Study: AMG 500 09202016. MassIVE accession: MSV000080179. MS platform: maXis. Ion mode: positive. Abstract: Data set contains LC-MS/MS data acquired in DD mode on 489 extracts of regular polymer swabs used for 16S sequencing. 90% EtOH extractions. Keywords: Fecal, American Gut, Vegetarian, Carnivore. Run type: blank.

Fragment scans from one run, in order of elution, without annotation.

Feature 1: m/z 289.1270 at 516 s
167.0830: 49,
227.1961: 100,
230.0616: 54,
235.2858: 84,
287.1030: 40,
287.1423: 88

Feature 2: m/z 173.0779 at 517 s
126.0931: 10,
154.9628: 8,
173.0780: 100

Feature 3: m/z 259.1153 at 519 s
83.0501: 2,
126.0604: 3,
160.1113: 2,
161.1323: 2,
171.0937: 1,
173.1067: 3,
189.0790: 2,
257.0898: 1,
259.1153: 100

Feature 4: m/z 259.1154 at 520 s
90.9770: 2,
95.0862: 3,
107.0861: 2,
132.0668: 2,
161.0606: 3,
175.0931: 4,
176.0776: 3,
200.0854: 3,
200.1040: 3,
202.0372: 3,
233.8946: 3,
257.0365: 2,
257.0748: 2,
257.1001: 5,
257.1305: 2,
257.2692: 3,
259.1136: 100

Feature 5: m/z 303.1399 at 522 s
162.9059: 5,
182.8946: 9,
198.9692: 13,
301.0913: 10,
301.1247: 37,
301.1929: 11,
303.1388: 100

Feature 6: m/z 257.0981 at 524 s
89.0753: 8,
102.0873: 5,
121.0956: 11,
129.0418: 6,
157.0828: 6,
159.0610: 8,
185.0829: 7,
214.0516: 11,
216.1996: 9,
239.1372: 6,
251.8811: 6,
257.1013: 100

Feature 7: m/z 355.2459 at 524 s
187.0814: 8,
190.8949: 4,
211.1409: 9,
222.0502: 5,
227.1365: 5,
258.0490: 5,
285.8084: 6,
297.2439: 6,
310.3019: 6,
310.8352: 4,
313.0468: 3,
314.9306: 3,
338.3333: 4,
353.2275: 18,
355.2436: 100

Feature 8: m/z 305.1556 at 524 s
91.0523: 9,
149.0711: 7,
160.0768: 10,
194.0712: 4,
199.1670: 10,
220.0978: 12,
240.0573: 7,
245.0969: 8,
264.0374: 5,
275.9050: 9,
303.1400: 100,
303.1783: 8,
305.1548: 71

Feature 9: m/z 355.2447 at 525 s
83.0865: 13,
86.1043: 8,
95.0878: 10,
155.1407: 9,
165.1704: 11,
222.0500: 14,
249.0313: 8,
288.0439: 11,
310.3107: 4,
353.1791: 10,
353.2235: 8,
353.3011: 5,
355.2449: 100

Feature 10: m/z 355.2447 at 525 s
81.0635: 8,
97.0999: 7,
109.1047: 6,
180.1786: 4,
200.1322: 5,
200.1587: 5,
222.0387: 7,
245.0954: 5,
253.2142: 5,
286.1510: 5,
294.1434: 6,
310.3115: 6,
312.2480: 5,
327.3384: 5,
353.1718: 7,
353.2331: 35,
353.3326: 6,
355.2475: 100

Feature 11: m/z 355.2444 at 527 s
93.0697: 3,
99.0765: 3,
109.0540: 4,
121.0988: 4,
124.0869: 3,
139.1138: 3,
180.1444: 3,
200.1263: 3,
243.1506: 2,
303.0105: 3,
310.3150: 3,
312.2466: 4,
313.3207: 2,
337.2002: 4,
349.3070: 2,
353.2327: 11,
355.2459: 100

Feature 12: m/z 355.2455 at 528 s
87.9775: 7,
111.1076: 9,
114.0889: 7,
120.9846: 11,
145.0879: 12,
149.0983: 5,
175.1482: 9,
177.1496: 8,
184.9762: 3,
189.1139: 7,
308.8996: 8,
309.2105: 7,
323.1843: 7,
353.1060: 7,
353.2269: 33,
355.2409: 100

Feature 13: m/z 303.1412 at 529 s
89.0602: 55,
157.1243: 73,
162.9018: 27,
184.9883: 57,
284.3015: 80,
301.1199: 100

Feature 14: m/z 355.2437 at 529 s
120.8696: 5,
127.0666: 9,
128.1093: 9,
153.1242: 6,
167.1105: 6,
212.1724: 5,
268.3097: 8,
283.0699: 4,
311.3123: 8,
353.2351: 18,
355.2447: 100

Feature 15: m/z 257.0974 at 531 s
195.2117: 7,
255.2326: 12,
257.0993: 100

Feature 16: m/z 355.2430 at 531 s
90.9738: 9,
114.1227: 8,
123.1110: 3,
137.0505: 6,
151.1473: 7,
184.8761: 6,
223.0583: 8,
251.2324: 4,
291.2443: 12,
297.1586: 3,
312.3271: 4,
333.1555: 5,
353.1737: 15,
353.2217: 10,
355.2445: 100

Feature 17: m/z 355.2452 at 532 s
79.0517: 6,
90.9786: 5,
121.1004: 6,
187.1317: 4,
211.0422: 5,
310.3064: 4,
313.9005: 5,
331.0380: 5,
337.1029: 6,
353.1793: 5,
353.2271: 25,
353.2969: 3,
355.2473: 100

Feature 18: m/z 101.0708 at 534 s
100.0402: 12,
100.0765: 22,
101.0713: 100

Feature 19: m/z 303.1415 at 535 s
113.0582: 11,
142.0402: 12,
178.0857: 9,
286.2640: 9,
303.1402: 100

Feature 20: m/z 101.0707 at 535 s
83.0825: 4,
98.0649: 10,
101.0711: 100

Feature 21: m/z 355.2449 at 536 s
81.0656: 4,
89.0558: 3,
137.1391: 5,
238.1159: 5,
276.2768: 3,
308.9023: 5,
310.2132: 5,
333.7221: 7,
333.8176: 2,
338.3349: 9,
352.0612: 5,
353.1667: 4,
353.2251: 15,
355.2438: 100

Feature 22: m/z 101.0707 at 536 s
100.0755: 22,
101.0702: 100,
101.1939: 3

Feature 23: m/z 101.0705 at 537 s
93.0580: 9,
101.0708: 100

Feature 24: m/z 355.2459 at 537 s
83.0851: 7,
107.0766: 6,
194.0866: 5,
222.0518: 13,
282.8989: 3,
351.7592: 6,
353.2291: 18,
353.3507: 4,
355.2448: 100

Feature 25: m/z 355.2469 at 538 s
335.2878: 4,
353.2278: 24,
353.2839: 9,
355.2472: 100

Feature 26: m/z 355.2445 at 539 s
79.0532: 7,
81.0718: 7,
97.0617: 6,
105.0701: 7,
121.0658: 5,
146.0676: 5,
235.1985: 8,
272.9739: 6,
279.2179: 6,
319.3117: 8,
331.3530: 8,
353.2294: 34,
353.2715: 5,
355.2465: 100

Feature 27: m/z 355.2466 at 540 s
78.9975: 5,
83.0523: 6,
90.9789: 5,
125.0221: 6,
127.0412: 3,
143.1245: 3,
165.1252: 3,
242.0963: 4,
293.2495: 3,
339.2871: 5,
353.0917: 5,
353.2250: 25,
353.2728: 11,
353.3604: 3,
355.2473: 100

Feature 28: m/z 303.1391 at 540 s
85.0674: 16,
246.1045: 10,
257.0968: 8,
259.2036: 12,
301.1240: 26,
301.1810: 9,
303.1364: 100

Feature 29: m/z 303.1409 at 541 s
85.1017: 7,
97.0241: 9,
97.0987: 9,
103.0973: 7,
199.1739: 10,
202.1060: 7,
214.1017: 8,
255.1555: 7,
283.8735: 8,
285.1514: 8,
301.1224: 26,
301.1663: 14,
303.1404: 100

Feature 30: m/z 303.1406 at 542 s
113.0584: 5,
136.9825: 12,
155.0579: 9,
244.0905: 9,
246.1566: 11,
256.1520: 12,
260.0436: 10,
277.1457: 10,
297.8583: 9,
301.1207: 8,
303.1428: 100

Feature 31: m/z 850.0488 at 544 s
243.9395: 4,
245.9332: 13,
246.9187: 4,
299.9269: 6,
359.9501: 3,
431.9485: 3,
451.9573: 4,
655.9634: 4,
675.9804: 6,
807.8820: 4,
808.0007: 100,
809.0108: 15,
850.0522: 10

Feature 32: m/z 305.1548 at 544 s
150.0422: 10,
167.0640: 12,
217.1274: 11,
303.1364: 78,
305.1558: 100

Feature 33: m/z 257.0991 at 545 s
90.9718: 8,
99.0743: 5,
135.1158: 6,
174.0972: 5,
177.1072: 4,
188.0861: 4,
239.1375: 3,
240.2723: 6,
255.2462: 4,
257.0979: 100

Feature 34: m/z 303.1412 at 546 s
110.0702: 8,
185.9786: 6,
237.8214: 5,
240.1008: 7,
242.1776: 8,
260.1187: 10,
301.1385: 5,
301.1944: 7,
303.1375: 100

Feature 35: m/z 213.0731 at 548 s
126.0502: 12,
127.0902: 14,
153.0540: 11,
167.0402: 6,
197.1083: 9,
197.1300: 13,
213.0729: 100

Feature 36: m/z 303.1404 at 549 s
91.0530: 8,
300.8466: 4,
301.1326: 22,
303.1423: 100

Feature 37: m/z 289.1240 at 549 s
89.0565: 11,
97.0621: 7,
111.1157: 9,
139.1089: 9,
187.0888: 9,
228.1109: 7,
231.0674: 7,
246.1037: 8,
283.9886: 7,
287.1090: 38,
287.1478: 7,
289.1235: 100

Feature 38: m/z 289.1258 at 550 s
109.1010: 10,
124.0837: 5,
162.9050: 6,
163.9030: 9,
175.0744: 9,
183.0899: 10,
195.0876: 12,
232.1859: 12,
287.1095: 29,
287.1653: 4,
287.1997: 11,
289.1240: 100

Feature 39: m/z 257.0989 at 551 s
89.0588: 12,
90.9739: 7,
138.1272: 7,
190.9015: 10,
197.0174: 10,
257.0977: 100

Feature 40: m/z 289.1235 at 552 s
87.0423: 11,
113.0601: 9,
124.0835: 7,
226.2075: 14,
287.1091: 31,
287.1530: 17,
289.1263: 100

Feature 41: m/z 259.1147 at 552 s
90.9773: 27,
91.9787: 6,
111.0823: 8,
145.0732: 10,
147.0990: 5,
181.0009: 6,
210.9689: 6,
259.1154: 100

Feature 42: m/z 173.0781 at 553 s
92.9702: 5,
130.0653: 13,
173.0792: 100

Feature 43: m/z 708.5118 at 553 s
251.0471: 13,
327.0775: 39,
328.0802: 6,
383.1405: 19,
384.1448: 7,
439.2032: 44,
440.2063: 12,
495.2662: 87,
496.2647: 21,
497.2765: 4,
551.3307: 20,
552.3319: 8,
607.3900: 18,
608.3939: 5,
663.4544: 100,
664.4562: 38,
665.4648: 8,
708.5121: 16

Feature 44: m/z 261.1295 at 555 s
138.1030: 3,
151.0985: 5,
200.1706: 5,
221.0743: 5,
258.2802: 2,
259.1090: 2,
261.1295: 100

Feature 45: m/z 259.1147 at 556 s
142.0599: 2,
156.1033: 3,
173.0813: 4,
240.1979: 7,
259.1151: 100

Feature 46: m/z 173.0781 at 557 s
120.0602: 11,
130.0643: 7,
146.0665: 12,
173.0756: 100

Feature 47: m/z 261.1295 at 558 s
152.1208: 4,
259.1096: 6,
261.1300: 100

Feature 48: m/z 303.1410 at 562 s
80.9472: 19,
135.0003: 15,
189.0586: 12,
202.1108: 14,
214.1075: 16,
301.1220: 57,
301.1594: 28,
303.1413: 100

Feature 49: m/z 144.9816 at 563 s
121.9655: 100

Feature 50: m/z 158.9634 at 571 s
85.9956: 11,
90.9760: 100,
91.9786: 5,
102.1309: 12

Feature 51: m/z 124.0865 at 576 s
123.0905: 10,
124.0861: 100

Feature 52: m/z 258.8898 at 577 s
204.0480: 20,
257.1016: 100

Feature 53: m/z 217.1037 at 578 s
80.9475: 18,
174.0734: 11,
198.0625: 8,
202.1033: 12,
215.0857: 17,
217.1013: 100

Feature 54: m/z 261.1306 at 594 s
133.1028: 15,
134.0789: 17,
191.9021: 11,
227.0914: 4,
257.9812: 10,
259.1149: 5,
261.1337: 100

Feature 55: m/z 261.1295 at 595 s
121.0969: 7,
256.9749: 3,
259.0946: 9,
261.1325: 100

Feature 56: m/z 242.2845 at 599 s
82.9448: 2,
85.1014: 4,
185.1027: 4,
242.2860: 100

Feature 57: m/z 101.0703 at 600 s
100.0515: 9,
100.0767: 10,
101.0710: 100,
101.1117: 6

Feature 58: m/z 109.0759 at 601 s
108.0782: 17,
109.0770: 100

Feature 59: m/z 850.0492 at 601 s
175.9878: 7,
212.9166: 4,
230.9289: 3,
243.9401: 14,
245.9386: 7,
246.9181: 7,
265.2559: 6,
283.2598: 4,
299.2635: 6,
299.9277: 5,
543.9582: 6,
563.9597: 5,
655.9725: 4,
675.9803: 16,
693.9871: 6,
808.0046: 100,
809.0040: 12,
850.0527: 15

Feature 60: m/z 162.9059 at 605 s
122.0736: 59,
124.0845: 39,
147.0763: 25,
162.9067: 100

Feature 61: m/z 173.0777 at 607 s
83.9341: 10,
85.0757: 6,
130.9640: 5,
133.0818: 4,
155.9634: 7,
160.0080: 8,
167.9438: 6,
173.0796: 100

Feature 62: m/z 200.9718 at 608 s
78.9511: 13,
96.9399: 34,
102.9532: 14,
114.9465: 17,
132.9555: 24,
136.9676: 12,
140.0596: 13,
143.9782: 13,
147.9435: 11,
155.9747: 67,
156.9822: 64,
159.9442: 20,
160.0715: 15,
172.0007: 12,
177.9550: 54,
178.9915: 10,
196.9685: 10,
200.9733: 100

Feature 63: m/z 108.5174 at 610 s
97.0104: 54,
98.0123: 80,
100.0086: 40,
106.0005: 36,
106.0160: 100

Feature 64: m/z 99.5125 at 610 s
88.0055: 27,
97.0101: 100,
98.0075: 19

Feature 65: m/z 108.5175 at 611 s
80.9314: 9,
86.0099: 12,
87.0028: 9,
89.0090: 6,
94.0119: 5,
95.0118: 9,
95.0295: 9,
96.0088: 8,
97.0100: 66,
97.0416: 8,
97.1246: 7,
97.9549: 16,
98.0125: 49,
98.9385: 7,
99.8940: 9,
100.0300: 9,
106.0150: 100,
107.0152: 20

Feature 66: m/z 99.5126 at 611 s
87.0049: 5,
88.0046: 15,
97.0099: 100,
98.0070: 12

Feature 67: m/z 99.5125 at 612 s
74.9381: 3,
87.0041: 8,
88.0046: 23,
96.0099: 5,
97.0097: 100,
98.0083: 9

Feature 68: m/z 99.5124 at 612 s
87.0043: 7,
88.0047: 21,
92.9482: 4,
96.0090: 13,
97.0097: 100,
98.0082: 12

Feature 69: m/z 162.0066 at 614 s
83.9234: 16,
84.9625: 22,
99.0189: 14,
116.9707: 30,
117.9790: 100,
119.0882: 15,
126.9659: 36,
133.9742: 11,
135.9605: 12,
136.9915: 14,
137.9702: 17,
143.9761: 13,
145.1482: 20,
150.0259: 17,
151.0514: 13,
155.9767: 17,
159.9691: 13,
159.9988: 17

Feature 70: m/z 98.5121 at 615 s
74.9538: 4,
86.0063: 6,
87.0039: 38,
87.1035: 7,
88.0020: 12,
90.9486: 8,
95.0053: 8,
96.0085: 100,
97.0085: 51

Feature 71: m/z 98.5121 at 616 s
79.0186: 4,
86.0064: 10,
87.0050: 77,
87.0785: 5,
88.0030: 5,
90.9463: 10,
95.0098: 11,
95.0300: 5,
96.0095: 100,
97.0112: 19

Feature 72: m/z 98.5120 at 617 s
78.0004: 7,
79.0207: 10,
86.0067: 6,
86.9390: 3,
87.0031: 59,
88.0225: 3,
89.9499: 4,
90.9451: 5,
95.0127: 14,
96.0095: 100,
97.0100: 7

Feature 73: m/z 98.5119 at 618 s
77.9976: 4,
86.0087: 11,
86.0837: 4,
87.0044: 71,
90.9477: 11,
95.0119: 10,
96.0091: 100,
97.0090: 11

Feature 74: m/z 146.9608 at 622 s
86.9637: 8,
90.9453: 18,
97.0080: 10,
105.0140: 11,
106.0276: 11,
114.9727: 37,
116.9516: 9,
123.9678: 7,
124.0130: 11,
124.9654: 11,
125.9589: 11,
126.9731: 11,
128.9469: 48,
129.9563: 11,
133.9604: 6,
136.9517: 8,
143.9967: 10,
146.9626: 100
